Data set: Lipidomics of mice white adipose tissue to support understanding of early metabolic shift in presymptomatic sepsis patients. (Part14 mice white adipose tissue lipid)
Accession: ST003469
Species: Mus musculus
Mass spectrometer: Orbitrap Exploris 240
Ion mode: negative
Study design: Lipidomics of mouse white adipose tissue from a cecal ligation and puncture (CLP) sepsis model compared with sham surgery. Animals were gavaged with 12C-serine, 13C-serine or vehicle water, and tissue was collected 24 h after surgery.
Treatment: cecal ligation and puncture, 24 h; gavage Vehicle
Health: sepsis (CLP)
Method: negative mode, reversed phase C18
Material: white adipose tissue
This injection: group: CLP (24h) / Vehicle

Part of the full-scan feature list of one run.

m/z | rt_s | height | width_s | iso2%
336.859 | 3 | 3.4e5 | 4 | -
307.856 | 3 | 1.5e5 | 3 | -
466.816 | 3 | 1.4e5 | 3 | -
255.822 | 33 | 6.8e5 | 3 | -
209.834 | 33 | 6.2e5 | 3 | -
257.819 | 33 | 6.0e5 | 3 | -
216.822 | 33 | 3.9e5 | 2 | -
219.892 | 33 | 2.6e5 | 3 | -
306.939 | 33 | 2.4e5 | 3 | -
221.889 | 33 | 2.3e5 | 3 | -
259.816 | 33 | 2.3e5 | 3 | -
341.913 | 33 | 2.0e5 | 3 | -
339.916 | 33 | 1.5e5 | 4 | -
230.843 | 34 | 9.7e5 | 3 | -
244.895 | 34 | 8.9e5 | 3 | -
265.904 | 34 | 5.9e5 | 3 | -
206.855 | 34 | 4.4e5 | 2 | -
245.817 | 34 | 3.6e5 | 2 | -
252.927 | 34 | 3.6e5 | 3 | -
278.828 | 34 | 2.4e5 | 3 | -
280.825 | 34 | 2.0e5 | 3 | -
352.853 | 34 | 1.7e5 | 5 | -
246.892 | 34 | 1.7e5 | 3 | -
232.840 | 34 | 1.6e5 | 3 | -
238.875 | 34 | 1.5e5 | 3 | -
362.922 | 34 | 1.4e5 | 3 | -
239.828 | 34 | 1.3e5 | 2 | -
204.974 | 36 | 2.4e5 | 7 | -
508.875 | 36 | 1.3e5 | 10 | -
221.025 | 37 | 8.1e5 | 6 | -
221.842 | 37 | 7.3e5 | 6 | -
493.242 | 37 | 7.1e5 | 5 | -
215.868 | 37 | 6.8e5 | 10 | -
288.936 | 37 | 5.8e5 | 18 | 16
229.874 | 37 | 5.3e5 | 6 | -
225.897 | 37 | 5.1e5 | 5 | -
217.866 | 37 | 5.0e5 | 10 | -
239.949 | 37 | 4.4e5 | 5 | -
235.926 | 37 | 4.3e5 | 6 | -
229.921 | 37 | 3.7e5 | 5 | -
249.978 | 37 | 3.4e5 | 6 | -
228.960 | 37 | 2.6e5 | 8 | -
346.018 | 37 | 2.5e5 | 6 | -
502.137 | 37 | 2.3e5 | 6 | 70
435.957 | 37 | 2.2e5 | 3 | -
239.903 | 37 | 2.2e5 | 3 | -
252.997 | 37 | 2.1e5 | 6 | -
226.966 | 37 | 2.1e5 | 5 | -
261.892 | 37 | 2.0e5 | 12 | -
272.959 | 37 | 1.9e5 | 4 | 15
227.895 | 37 | 1.9e5 | 5 | -
310.931 | 37 | 1.8e5 | 19 | -
512.166 | 37 | 1.7e5 | 6 | -
231.871 | 37 | 1.7e5 | 3 | -
223.840 | 37 | 1.6e5 | 4 | -
271.921 | 37 | 1.6e5 | 6 | -
241.946 | 37 | 1.6e5 | 3 | -
263.889 | 37 | 1.5e5 | 6 | -
638.833 | 37 | 1.4e5 | 8 | -
301.914 | 38 | 7.0e5 | 5 | 49
329.859 | 38 | 2.1e5 | 5 | -
231.918 | 38 | 1.9e5 | 6 | -
254.957 | 38 | 1.5e5 | 6 | -
291.885 | 38 | 5.7e5 | 6 | 76
337.890 | 38 | 2.5e5 | 3 | -
311.943 | 38 | 2.4e5 | 5 | -
300.999 | 38 | 2.3e5 | 6 | -
347.919 | 38 | 1.9e5 | 5 | -
339.887 | 38 | 1.5e5 | 5 | -
241.039 | 39 | 4.8e5 | 6 | -
327.862 | 39 | 1.6e5 | 6 | -
339.955 | 40 | 1.0e6 | 6 | -
385.961 | 40 | 8.0e5 | 5 | -
282.989 | 40 | 4.2e5 | 6 | -
357.966 | 40 | 2.0e5 | 5 | -
255.770 | 40 | 1.7e5 | 16 | -
349.916 | 40 | 1.4e5 | 5 | -
309.963 | 40 | 7.3e5 | 5 | -
535.996 | 40 | 5.8e5 | 5 | 21
299.935 | 40 | 5.7e5 | 5 | -
299.027 | 40 | 4.2e5 | 5 | -
301.931 | 40 | 2.2e5 | 5 | -
342.992 | 40 | 2.2e5 | 5 | -
319.080 | 40 | 2.0e5 | 5 | -
373.045 | 40 | 1.8e5 | 5 | -
461.978 | 40 | 1.5e5 | 5 | -
418.894 | 40 | 1.5e5 | 10 | -
365.904 | 41 | 5.3e5 | 6 | 73
610.014 | 41 | 4.0e5 | 4 | -
351.034 | 41 | 2.8e5 | 4 | -
289.906 | 41 | 1.4e5 | 4 | -
299.043 | 42 | 8.1e5 | 5 | -
459.980 | 42 | 2.5e5 | 7 | -
341.952 | 42 | 1.3e5 | 6 | -
315.058 | 42 | 3.7e5 | 5 | -
535.015 | 42 | 2.3e5 | 3 | -
684.033 | 42 | 2.1e5 | 4 | -
479.944 | 42 | 2.0e5 | 5 | -
401.950 | 42 | 1.7e5 | 4 | -
433.006 | 42 | 1.7e5 | 4 | -
